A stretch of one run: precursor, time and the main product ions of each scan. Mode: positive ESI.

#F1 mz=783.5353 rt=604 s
87.0446 | 918; 331.2258 | 684; 409.2650 | 1014; 447.2981 | 934; 649.4249 | 660; 779.5176 | 668; 780.5018 | 732; 781.6031 | 709; 781.8878 | 2898; 783.5406 | 10000

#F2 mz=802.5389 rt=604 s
87.0426 | 1310; 145.0985 | 714; 186.1304 | 1086; 798.5822 | 938; 799.5526 | 908; 800.5441 | 2529; 800.6068 | 997; 800.8804 | 1131; 801.0215 | 804; 802.5405 | 10000

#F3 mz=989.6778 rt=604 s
87.0433 | 389; 737.5009 | 263; 965.6548 | 408; 966.1508 | 320; 966.6652 | 248; 986.1850 | 1489; 986.6853 | 1299; 987.1969 | 1776; 987.7081 | 1799; 989.6823 | 10000

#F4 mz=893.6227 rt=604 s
87.0449 | 1122; 101.0940 | 568; 540.2498 | 1000; 611.3830 | 676; 616.2622 | 568; 891.1516 | 1514; 891.6270 | 662; 891.6473 | 797; 891.7274 | 703; 893.6198 | 10000

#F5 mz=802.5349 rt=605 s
81.0324 | 1969; 87.0435 | 1535; 203.1292 | 1260; 335.2264 | 1240; 799.2369 | 1339; 799.5238 | 1456; 799.5777 | 1339; 800.5507 | 3249; 800.8796 | 2855; 802.5398 | 10000

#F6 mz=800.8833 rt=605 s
365.1344 | 5960; 442.8259 | 4468; 475.3110 | 4788; 679.4480 | 5320; 734.4312 | 4364; 774.1367 | 4680; 777.5310 | 4468; 797.6062 | 10000; 797.6616 | 6704; 798.5723 | 5640

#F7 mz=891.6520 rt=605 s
157.1232 | 10000; 316.3047 | 4456; 338.1076 | 4546; 338.1999 | 4272; 539.2385 | 6182; 863.1757 | 4546; 887.5993 | 6362; 888.6223 | 5454; 889.7693 | 3999; 891.6403 | 9819

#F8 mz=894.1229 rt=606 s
87.0451 | 907; 117.0909 | 800; 365.1347 | 784; 510.3134 | 784; 540.2428 | 1246; 891.1486 | 1554; 891.5931 | 1077; 891.6417 | 3492; 892.1559 | 1246; 894.1192 | 10000

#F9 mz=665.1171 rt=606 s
87.0443 | 8906; 117.0919 | 9424; 175.1340 | 8447; 233.1720 | 9194; 302.2093 | 9136; 325.2225 | 8906; 447.2966 | 9370; 467.3072 | 8965; 660.1303 | 9253; 663.4648 | 10000

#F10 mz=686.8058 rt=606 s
117.0924 | 1144; 186.1340 | 969; 229.1481 | 931; 337.1006 | 1047; 667.1113 | 1105; 667.4617 | 2384; 667.7974 | 2288; 683.4349 | 1105; 684.4958 | 1144; 686.7979 | 10000

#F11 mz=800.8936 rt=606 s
87.0432 | 5055; 186.1273 | 2737; 203.1264 | 3791; 603.3937 | 2632; 797.3278 | 3317; 797.4690 | 4211; 797.5550 | 5526; 797.9403 | 3158; 799.2414 | 4370; 800.8877 | 10000

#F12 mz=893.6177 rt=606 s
206.1396 | 667; 365.1416 | 709; 439.0090 | 638; 603.3975 | 652; 841.9214 | 837; 842.2372 | 1262; 889.9532 | 638; 891.1509 | 2327; 891.6526 | 1660; 893.6251 | 10000

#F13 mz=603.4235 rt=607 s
236.1310 | 3854; 319.1806 | 3229; 319.2166 | 3229; 365.1345 | 7188; 366.1374 | 6875; 600.4348 | 3958; 601.4567 | 10000; 601.5320 | 4896; 601.5806 | 5208; 601.8364 | 3333

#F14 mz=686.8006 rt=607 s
117.0893 | 1309; 186.1260 | 1128; 215.1466 | 673; 421.9854 | 597; 545.3666 | 701; 621.4157 | 531; 667.4616 | 967; 667.8006 | 578; 685.1414 | 739; 686.8052 | 10000

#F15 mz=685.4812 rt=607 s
87.0419 | 8438; 117.0885 | 6405; 175.1380 | 6876; 200.1250 | 10000; 447.3029 | 7343; 505.3283 | 9529; 643.4417 | 7033; 667.4493 | 9219; 668.1200 | 6405; 683.5738 | 8909

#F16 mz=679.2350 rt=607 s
337.1057 | 3909; 338.1159 | 493; 365.1363 | 10000; 366.1436 | 1887; 676.7904 | 861; 677.1249 | 762; 677.4067 | 1541

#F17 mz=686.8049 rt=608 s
99.0804 | 843; 186.1268 | 750; 215.1453 | 894; 389.2610 | 681; 621.4151 | 851; 667.4509 | 1806; 668.1354 | 860; 684.4794 | 1252; 685.1492 | 639; 686.8024 | 10000

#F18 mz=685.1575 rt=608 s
117.0898 | 5692; 175.1351 | 4073; 248.1631 | 4373; 267.1781 | 3654; 302.2175 | 4134; 305.8803 | 5450; 365.1301 | 3654; 679.4641 | 5808; 683.4408 | 10000; 685.1516 | 3952

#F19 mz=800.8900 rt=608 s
87.0451 | 5527; 101.0681 | 1672; 101.0984 | 2083; 200.1274 | 2252; 203.1269 | 1843; 337.1038 | 3003; 796.8083 | 2048; 798.9037 | 3481; 799.2351 | 1946; 800.8936 | 10000

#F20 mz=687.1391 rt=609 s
81.0303 | 513; 117.0922 | 1026; 175.1316 | 453; 233.1730 | 459; 667.4597 | 666; 684.8188 | 715; 685.1529 | 797; 685.4349 | 5318; 685.5460 | 508; 687.1352 | 10000

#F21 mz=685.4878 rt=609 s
87.0397 | 4961; 117.0917 | 7317; 175.1329 | 10000; 186.1193 | 6263; 215.1457 | 5125; 233.1748 | 5936; 247.8299 | 5448; 273.1861 | 5043; 366.1530 | 5285; 683.9477 | 5043

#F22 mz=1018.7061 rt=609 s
261.1837 | 581; 989.1709 | 543; 989.6818 | 555; 995.1251 | 710; 1014.2467 | 633; 1015.6976 | 1072; 1015.7516 | 865; 1016.2184 | 659; 1016.7489 | 2869; 1018.7075 | 10000

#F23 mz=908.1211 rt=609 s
226.9522 | 981; 337.1018 | 1173; 884.6207 | 1674; 903.6033 | 2578; 904.1125 | 1423; 904.6260 | 981; 905.1415 | 3557; 905.6513 | 2693; 906.1454 | 1327; 908.1239 | 10000

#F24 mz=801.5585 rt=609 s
87.0445 | 10000; 117.0910 | 2794; 229.1499 | 3382; 337.1093 | 2940; 365.1433 | 2843; 417.2580 | 2891; 517.3880 | 3822; 799.2322 | 4949; 799.5753 | 5588; 799.6489 | 3037

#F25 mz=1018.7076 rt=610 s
81.0299 | 583; 87.0461 | 1863; 117.0898 | 562; 994.6925 | 989; 996.7286 | 604; 1015.1927 | 895; 1015.7186 | 1696; 1016.2091 | 2206; 1016.7468 | 1957; 1018.7007 | 10000

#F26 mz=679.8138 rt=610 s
337.1048 | 3696; 338.1052 | 1255; 365.1355 | 10000; 366.1352 | 2222; 677.1244 | 851; 677.4060 | 1257; 677.4478 | 1040

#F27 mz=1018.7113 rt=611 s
87.0433 | 587; 117.0907 | 517; 233.1711 | 417; 795.5366 | 378; 931.6436 | 378; 1015.2352 | 872; 1015.7094 | 1682; 1016.2335 | 1011; 1016.7237 | 1752; 1018.7100 | 10000

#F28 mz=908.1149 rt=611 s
87.0442 | 745; 863.5670 | 553; 884.6235 | 1439; 903.6732 | 617; 904.0918 | 720; 904.6746 | 720; 905.1371 | 1646; 905.6366 | 1902; 906.1395 | 2018; 908.1224 | 10000

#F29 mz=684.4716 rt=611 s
81.0299 | 7021; 87.0435 | 7417; 186.1256 | 6357; 215.1440 | 7549; 273.1829 | 8677; 305.8700 | 7021; 325.2147 | 7949; 365.1354 | 7617; 366.1366 | 10000; 684.4682 | 7085

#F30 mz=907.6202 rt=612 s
87.0460 | 644; 872.5783 | 654; 884.6101 | 1237; 885.1192 | 654; 903.1155 | 905; 903.6254 | 1278; 904.6181 | 785; 905.1444 | 3059; 905.6377 | 3904; 907.6207 | 10000

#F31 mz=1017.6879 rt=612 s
87.0448 | 772; 203.1276 | 465; 371.2375 | 491; 401.8356 | 465; 995.1684 | 605; 1013.7504 | 562; 1015.2068 | 2974; 1015.7023 | 2659; 1016.0664 | 509; 1017.6861 | 10000

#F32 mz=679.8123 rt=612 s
117.0919 | 544; 337.1045 | 4512; 338.1075 | 837; 365.1354 | 10000; 366.1381 | 1415; 676.7856 | 427; 677.1190 | 506; 677.4099 | 2404

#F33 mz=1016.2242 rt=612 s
87.0433 | 3362; 115.0753 | 1204; 117.0930 | 2345; 261.1653 | 1121; 389.2568 | 1141; 932.6495 | 1598; 994.6801 | 2386; 995.1898 | 1743; 1013.7314 | 1702; 1016.2123 | 10000

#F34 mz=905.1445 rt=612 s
337.1007 | 1527; 885.1111 | 1425; 885.6268 | 1908; 901.5974 | 6997; 901.7070 | 1425; 902.1013 | 10000; 902.6208 | 8906; 903.1233 | 9263; 903.6298 | 3486; 905.1493 | 2189

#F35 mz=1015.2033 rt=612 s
87.0439 | 2137; 203.1366 | 1531; 261.1713 | 1952; 447.2873 | 1663; 982.4626 | 1556; 994.6747 | 1663; 995.6685 | 1820; 1012.7285 | 1636; 1013.2277 | 4302; 1015.2001 | 10000

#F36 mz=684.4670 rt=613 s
81.0311 | 10000; 87.0438 | 8583; 117.0905 | 9630; 175.1322 | 6441; 215.1465 | 6962; 233.1734 | 7381; 273.1902 | 6232; 338.1062 | 5392; 366.1438 | 5392; 684.4724 | 6232

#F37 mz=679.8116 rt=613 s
117.0902 | 533; 337.1043 | 3503; 338.1101 | 1144; 365.1354 | 10000; 366.1394 | 2329; 367.1415 | 480; 676.7916 | 750; 677.1276 | 753; 677.4094 | 1625

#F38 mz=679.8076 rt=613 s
87.0438 | 623; 117.0889 | 578; 337.1027 | 4905; 338.1050 | 908; 365.1346 | 10000; 366.1366 | 1716; 677.1154 | 695; 677.4042 | 1906

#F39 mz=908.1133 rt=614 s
157.1219 | 866; 864.5807 | 812; 884.5975 | 909; 903.6254 | 1071; 904.6158 | 1277; 904.7118 | 812; 905.1240 | 1721; 905.6440 | 2186; 906.1431 | 1959; 908.1207 | 10000

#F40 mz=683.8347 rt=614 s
87.0436 | 4980; 117.0899 | 8003; 233.1774 | 2856; 258.1610 | 2583; 267.1774 | 2856; 286.8600 | 2803; 365.1351 | 2876; 366.1379 | 10000; 367.1422 | 3096; 447.2875 | 2510

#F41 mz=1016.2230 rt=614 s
87.0444 | 8311; 994.6722 | 2407; 995.1744 | 3235; 995.6843 | 1230; 996.2123 | 1177; 1012.7377 | 1530; 1013.2388 | 2373; 1013.7402 | 1670; 1014.2415 | 1266; 1016.2227 | 10000

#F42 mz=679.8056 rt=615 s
87.0436 | 822; 337.1045 | 4456; 338.1075 | 799; 365.1380 | 10000; 366.1393 | 1536; 495.2592 | 895; 551.3360 | 822; 607.3989 | 930; 663.4522 | 2443; 677.4102 | 1970

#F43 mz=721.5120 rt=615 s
383.1402 | 518; 551.3314 | 798; 663.4578 | 769; 664.4541 | 635; 675.4949 | 745; 685.3342 | 478; 685.4409 | 10000; 686.4433 | 1165; 719.5144 | 845; 721.5092 | 1980

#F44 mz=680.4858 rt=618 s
337.1064 | 3245; 365.1370 | 6382; 439.2049 | 2859; 495.2683 | 4119; 551.3315 | 3586; 607.3942 | 3123; 608.3987 | 1860; 663.4547 | 10000; 664.4602 | 6074; 677.4138 | 1794

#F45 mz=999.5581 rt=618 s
337.1060 | 10000; 338.1093 | 1559; 685.4400 | 1805; 686.4401 | 616

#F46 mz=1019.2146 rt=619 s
87.0426 | 535; 994.6746 | 375; 995.1931 | 271; 1015.2037 | 684; 1015.7085 | 1585; 1016.2299 | 2122; 1016.7242 | 2116; 1017.2346 | 881; 1017.6906 | 4778; 1019.2142 | 10000

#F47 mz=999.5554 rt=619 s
337.1052 | 10000; 338.1097 | 1917; 685.4399 | 1588; 686.4423 | 894

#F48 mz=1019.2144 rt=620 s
87.0454 | 310; 995.1767 | 430; 995.6776 | 369; 1015.2095 | 563; 1015.7019 | 768; 1016.2281 | 1334; 1016.7308 | 1362; 1017.2333 | 707; 1017.6929 | 2939; 1019.2114 | 10000

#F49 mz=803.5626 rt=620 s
87.0450 | 1261; 117.0910 | 1211; 795.5389 | 799; 799.9162 | 886; 800.5629 | 1836; 800.8934 | 2685; 801.2518 | 2148; 801.5671 | 2997; 801.8956 | 2571; 803.5548 | 10000

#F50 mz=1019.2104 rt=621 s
621.4263 | 319; 795.5480 | 441; 1015.2087 | 728; 1015.7126 | 475; 1016.2289 | 1420; 1016.7283 | 1320; 1017.2410 | 540; 1017.5809 | 398; 1017.6862 | 3735; 1019.2121 | 10000

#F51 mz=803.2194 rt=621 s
81.0315 | 496; 87.0456 | 465; 325.2091 | 527; 467.3067 | 659; 737.4842 | 488; 800.5539 | 961; 800.8875 | 821; 801.2399 | 1208; 801.5666 | 2161; 803.2193 | 10000

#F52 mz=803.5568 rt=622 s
87.0459 | 2387; 117.0887 | 1627; 175.1305 | 1185; 800.5545 | 2101; 800.8922 | 3588; 801.2334 | 3065; 801.5655 | 2750; 801.8789 | 1611; 801.9306 | 1548; 803.5564 | 10000

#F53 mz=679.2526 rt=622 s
337.1029 | 5293; 338.1097 | 1078; 365.1346 | 10000; 366.1367 | 2698; 495.2606 | 795; 551.3270 | 876; 607.3888 | 594; 663.4542 | 1384; 664.4510 | 848; 677.4048 | 2103

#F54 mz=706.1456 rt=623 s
117.0907 | 867; 186.1205 | 551; 365.1362 | 10000; 366.1418 | 1561; 686.7892 | 1461; 687.1370 | 1189; 702.9926 | 501; 704.1542 | 945; 704.4850 | 1376; 706.1445 | 5908

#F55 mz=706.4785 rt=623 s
87.0436 | 906; 365.1331 | 10000; 366.1368 | 1334; 686.7946 | 1071; 687.1425 | 1152; 687.4736 | 1411; 703.7866 | 851; 704.1467 | 1152; 704.4745 | 1317; 706.4803 | 6211

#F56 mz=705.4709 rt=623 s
87.0430 | 1362; 99.0832 | 406; 117.0905 | 842; 175.1333 | 444; 365.1327 | 10000; 366.1371 | 2700; 687.1403 | 589; 698.8152 | 643; 703.8141 | 1102; 705.4645 | 4758

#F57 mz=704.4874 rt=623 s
87.0428 | 1377; 117.0918 | 699; 267.1783 | 667; 365.0792 | 957; 365.1349 | 10000; 366.1381 | 667; 686.7893 | 806; 687.1323 | 914; 701.9929 | 710; 704.4795 | 731

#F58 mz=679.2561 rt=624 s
337.1045 | 4880; 338.1064 | 1074; 365.1337 | 10000; 366.1394 | 1565; 495.2706 | 703; 551.3241 | 480; 607.3984 | 524; 663.4472 | 1255; 664.4567 | 1048; 677.4094 | 1914

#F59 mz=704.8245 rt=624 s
81.0301 | 745; 87.0434 | 1917; 200.1196 | 701; 229.1409 | 843; 233.1703 | 843; 365.1340 | 10000; 366.1367 | 834; 686.7943 | 745; 702.1594 | 701; 702.5320 | 1118

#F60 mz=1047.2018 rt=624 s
349.2596 | 483; 383.2702 | 542; 439.1399 | 483; 1018.1873 | 542; 1035.3225 | 542; 1043.2395 | 644; 1044.2336 | 2372; 1044.7325 | 2517; 1045.2333 | 2372; 1047.2024 | 10000

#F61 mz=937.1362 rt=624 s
283.2677 | 1711; 337.1063 | 1831; 932.6521 | 2582; 933.1414 | 1591; 933.6380 | 1922; 934.1646 | 4234; 934.3391 | 1922; 934.6684 | 3962; 935.1688 | 3423; 937.1405 | 10000

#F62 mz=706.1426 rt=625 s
87.0433 | 1655; 175.1313 | 623; 365.1339 | 10000; 366.1359 | 1516; 686.8013 | 967; 703.5155 | 659; 703.8082 | 2308; 704.1403 | 1208; 704.4767 | 2739; 706.1422 | 9985

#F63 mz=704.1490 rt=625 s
87.0446 | 2198; 117.0905 | 1221; 175.1305 | 1221; 215.1470 | 1357; 229.1418 | 1682; 365.1346 | 10000; 366.1368 | 1031; 701.8077 | 1017; 702.4822 | 1411; 704.1511 | 3608

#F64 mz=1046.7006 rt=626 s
87.0446 | 2126; 215.1457 | 619; 287.1741 | 516; 559.5151 | 433; 911.6109 | 444; 1023.6914 | 1218; 1044.2266 | 2610; 1044.7205 | 1826; 1044.8152 | 506; 1046.7032 | 10000

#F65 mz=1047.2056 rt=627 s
87.0424 | 978; 738.4997 | 355; 1023.6945 | 478; 1025.2128 | 370; 1044.2173 | 1594; 1044.2898 | 580; 1044.7277 | 3733; 1044.9021 | 471; 1045.2260 | 1964; 1047.2104 | 10000

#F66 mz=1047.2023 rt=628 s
87.0446 | 1215; 157.1242 | 594; 341.1979 | 372; 1023.6879 | 501; 1024.2013 | 590; 1042.7538 | 414; 1044.2366 | 1381; 1044.7266 | 1624; 1045.2394 | 2162; 1047.2043 | 10000

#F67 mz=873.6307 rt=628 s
337.0970 | 722; 559.5168 | 10000; 560.5229 | 3774; 561.5231 | 824; 562.5362 | 439; 726.1539 | 432; 870.6619 | 455; 871.6581 | 730; 871.7180 | 439

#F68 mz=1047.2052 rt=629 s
87.0441 | 661; 560.5158 | 283; 1023.7049 | 464; 1024.2028 | 484; 1024.7104 | 303; 1042.7278 | 343; 1044.2214 | 1710; 1044.7170 | 2210; 1045.2363 | 1600; 1047.2025 | 10000

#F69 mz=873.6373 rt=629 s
559.4332 | 514; 559.5154 | 10000; 560.5211 | 3484; 561.5133 | 612; 870.1312 | 443; 870.5925 | 1649; 870.7662 | 541; 871.1229 | 461; 871.6013 | 603; 871.6354 | 674

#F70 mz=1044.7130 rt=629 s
87.0437 | 6836; 175.1330 | 3729; 203.1277 | 6499; 255.1547 | 2316; 261.1654 | 2769; 389.2473 | 2542; 1023.6946 | 7346; 1024.1998 | 10000; 1041.6996 | 2316; 1041.7322 | 2713

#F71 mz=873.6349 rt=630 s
87.0423 | 510; 337.1039 | 705; 365.1394 | 501; 559.5164 | 10000; 560.5198 | 4036; 737.5607 | 955; 869.9252 | 760; 870.5767 | 584; 871.1295 | 770; 871.6207 | 919

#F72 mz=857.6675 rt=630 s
101.0943 | 1389; 467.3104 | 1193; 554.8712 | 1013; 559.5126 | 1699; 569.3491 | 997; 641.9357 | 1356; 803.2145 | 997; 853.5923 | 1274; 854.5853 | 1307; 857.6714 | 10000

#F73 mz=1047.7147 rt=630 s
87.0442 | 440; 175.1346 | 265; 649.4075 | 240; 1023.6719 | 511; 1024.2107 | 533; 1044.2317 | 1445; 1044.7239 | 1885; 1045.2406 | 1792; 1045.7427 | 1473; 1047.7148 | 10000

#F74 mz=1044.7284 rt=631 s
87.0435 | 3325; 175.1340 | 1375; 203.1242 | 1274; 371.2386 | 1425; 1024.2024 | 1725; 1024.6917 | 2426; 1041.7467 | 1750; 1042.2627 | 1250; 1042.7596 | 1475; 1044.7301 | 10000

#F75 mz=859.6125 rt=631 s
467.8116 | 1020; 559.5272 | 804; 583.3979 | 912; 802.8851 | 1886; 803.2122 | 1036; 852.6380 | 1036; 854.5803 | 1175; 857.5704 | 1051; 857.6727 | 10000; 859.6097 | 4497

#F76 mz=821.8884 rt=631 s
87.0445 | 5261; 559.5346 | 2293; 685.4196 | 2894; 803.5500 | 3006; 818.1890 | 2217; 818.5847 | 2293; 819.6133 | 2179; 819.9158 | 4661; 820.2269 | 4322; 821.8850 | 10000

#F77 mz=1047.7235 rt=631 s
81.0357 | 251; 87.0441 | 334; 1023.6935 | 428; 1024.1979 | 404; 1044.2267 | 836; 1044.7247 | 1868; 1045.2312 | 1733; 1045.6263 | 339; 1045.7545 | 1204; 1047.7188 | 10000

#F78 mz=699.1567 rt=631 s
87.0441 | 10000; 99.0800 | 4041; 117.0905 | 7453; 244.1652 | 4423; 371.2414 | 3511; 447.2885 | 3993; 559.5132 | 4618; 563.3810 | 5625; 679.4737 | 3944; 696.8228 | 4663

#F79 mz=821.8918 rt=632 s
87.0444 | 2549; 510.3294 | 1387; 763.5715 | 1287; 787.0258 | 1163; 803.2246 | 1436; 818.5884 | 1510; 819.7286 | 1337; 819.8969 | 2476; 820.2325 | 1163; 821.8799 | 10000

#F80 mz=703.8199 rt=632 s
87.0433 | 2920; 117.0897 | 2769; 175.1336 | 1801; 229.1396 | 2345; 273.1816 | 2769; 306.2025 | 1982; 365.1356 | 10000; 389.2516 | 1997; 700.4797 | 2239; 703.8127 | 3176

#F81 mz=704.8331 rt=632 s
81.0315 | 1602; 87.0437 | 2922; 117.0905 | 3538; 186.1253 | 1714; 215.1456 | 2294; 244.1647 | 1532; 273.1903 | 1469; 365.1354 | 10000; 366.1384 | 2286; 704.8317 | 3440

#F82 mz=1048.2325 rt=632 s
87.0427 | 1425; 186.1211 | 365; 1023.7032 | 372; 1044.2269 | 780; 1044.7258 | 2111; 1045.2402 | 1567; 1045.7469 | 2186; 1046.2478 | 613; 1046.7053 | 7986; 1048.2303 | 10000

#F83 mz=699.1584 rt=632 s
81.0308 | 4460; 87.0448 | 6147; 117.0884 | 9149; 157.1214 | 4693; 175.1342 | 4412; 186.1223 | 10000; 200.1205 | 5444; 389.2515 | 5914; 417.2498 | 4552; 467.3033 | 5633

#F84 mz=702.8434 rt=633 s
87.0435 | 6016; 117.0901 | 6064; 215.1459 | 3354; 247.8319 | 3623; 273.1850 | 3916; 305.8699 | 3579; 365.1357 | 10000; 447.2932 | 4250; 699.4736 | 8320; 699.9650 | 3623

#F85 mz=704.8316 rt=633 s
81.0308 | 2500; 87.0435 | 2406; 101.0941 | 2107; 117.0897 | 3857; 175.1313 | 2181; 286.8586 | 2125; 306.2058 | 2201; 365.1384 | 10000; 366.1429 | 2576; 704.8311 | 4700

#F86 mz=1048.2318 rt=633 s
911.6180 | 302; 1023.6870 | 448; 1044.2278 | 629; 1044.6875 | 400; 1044.7521 | 865; 1045.2472 | 1107; 1045.7395 | 853; 1046.2539 | 646; 1046.7050 | 4521; 1048.2286 | 10000

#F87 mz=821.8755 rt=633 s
87.0432 | 5449; 158.9640 | 2033; 200.1206 | 2115; 258.1698 | 2399; 802.8870 | 5122; 803.2228 | 2765; 818.5749 | 4352; 819.8912 | 5610; 820.2231 | 7728; 821.8813 | 10000

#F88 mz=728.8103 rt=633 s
685.4346 | 10000; 686.4418 | 5054; 687.4446 | 1782; 706.1451 | 2050; 706.4909 | 2084; 706.8181 | 1357; 725.1498 | 1405; 725.4819 | 1234; 725.8335 | 1144; 726.5076 | 726

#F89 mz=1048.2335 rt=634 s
87.0441 | 850; 99.0803 | 524; 1044.2312 | 693; 1044.7308 | 1029; 1045.2509 | 1075; 1045.7554 | 1024; 1046.2512 | 767; 1046.6299 | 482; 1046.7024 | 3965; 1048.2314 | 10000

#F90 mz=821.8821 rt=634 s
157.1187 | 939; 706.4720 | 1242; 803.2175 | 955; 818.5800 | 1210; 819.5402 | 812; 819.6039 | 1576; 819.8304 | 908; 819.9106 | 2405; 820.2368 | 3711; 821.8898 | 10000

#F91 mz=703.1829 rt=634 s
87.0438 | 2830; 117.0904 | 4268; 175.1332 | 4065; 247.8331 | 3203; 267.1771 | 3491; 365.1357 | 10000; 583.3969 | 2974; 679.4588 | 2859; 699.4713 | 3879; 699.9777 | 2759

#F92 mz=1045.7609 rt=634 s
81.0320 | 3892; 87.0420 | 6444; 117.0904 | 3691; 795.5397 | 4697; 853.5793 | 4228; 911.6220 | 5838; 971.6700 | 3691; 1042.7616 | 3826; 1043.2616 | 3625; 1044.2245 | 10000

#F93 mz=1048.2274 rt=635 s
621.4142 | 411; 911.6205 | 265; 1023.6959 | 295; 1044.2260 | 580; 1044.7363 | 1104; 1045.2394 | 1662; 1045.7430 | 1313; 1046.2544 | 1167; 1046.7059 | 3753; 1048.2310 | 10000

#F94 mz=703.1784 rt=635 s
117.0904 | 6030; 186.1238 | 5293; 215.1449 | 5215; 273.1860 | 5142; 365.1339 | 10000; 409.2687 | 4988; 467.3105 | 5928; 621.4108 | 6108; 699.4811 | 5728; 699.9766 | 6719

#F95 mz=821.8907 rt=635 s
87.0439 | 4421; 802.8869 | 1109; 803.2228 | 1109; 803.5449 | 1473; 818.5680 | 1788; 818.8991 | 1407; 819.5552 | 944; 819.8942 | 1688; 820.2360 | 3162; 821.8883 | 10000

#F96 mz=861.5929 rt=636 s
305.8675 | 1221; 337.1035 | 1037; 612.4042 | 1151; 857.6655 | 3978; 858.6826 | 2813; 858.9327 | 1221; 859.2700 | 1051; 859.6264 | 2741; 859.9468 | 2401; 861.6040 | 10000

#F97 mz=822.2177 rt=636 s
87.0447 | 2157; 786.5389 | 1286; 802.8793 | 2511; 803.2299 | 1951; 806.8687 | 1162; 819.5552 | 1785; 819.9050 | 4234; 820.2383 | 3321; 820.5609 | 3196; 822.2163 | 10000

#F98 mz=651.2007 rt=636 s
337.1045 | 10000; 338.1090 | 1897; 648.1038 | 405; 648.4380 | 1052

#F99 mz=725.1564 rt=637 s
685.4360 | 10000; 686.4422 | 2742; 706.1592 | 1095; 706.4787 | 1857; 706.8268 | 1190; 707.1703 | 1152; 722.5027 | 1057; 723.1683 | 876; 723.5018 | 1362; 725.1509 | 3418

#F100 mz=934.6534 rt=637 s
157.1262 | 1093; 763.5764 | 1012; 866.6710 | 10000; 867.6625 | 3826; 930.6171 | 6719; 931.1167 | 5771; 931.6232 | 7451; 932.1433 | 3179; 932.6579 | 2004; 934.6604 | 1174

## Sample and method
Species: Homo sapiens
Acquired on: maXis
Preparation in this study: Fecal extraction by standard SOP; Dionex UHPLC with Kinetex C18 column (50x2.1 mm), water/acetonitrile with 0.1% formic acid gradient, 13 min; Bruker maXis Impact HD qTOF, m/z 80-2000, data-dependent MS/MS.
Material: feces
Project: Danone fermentation study
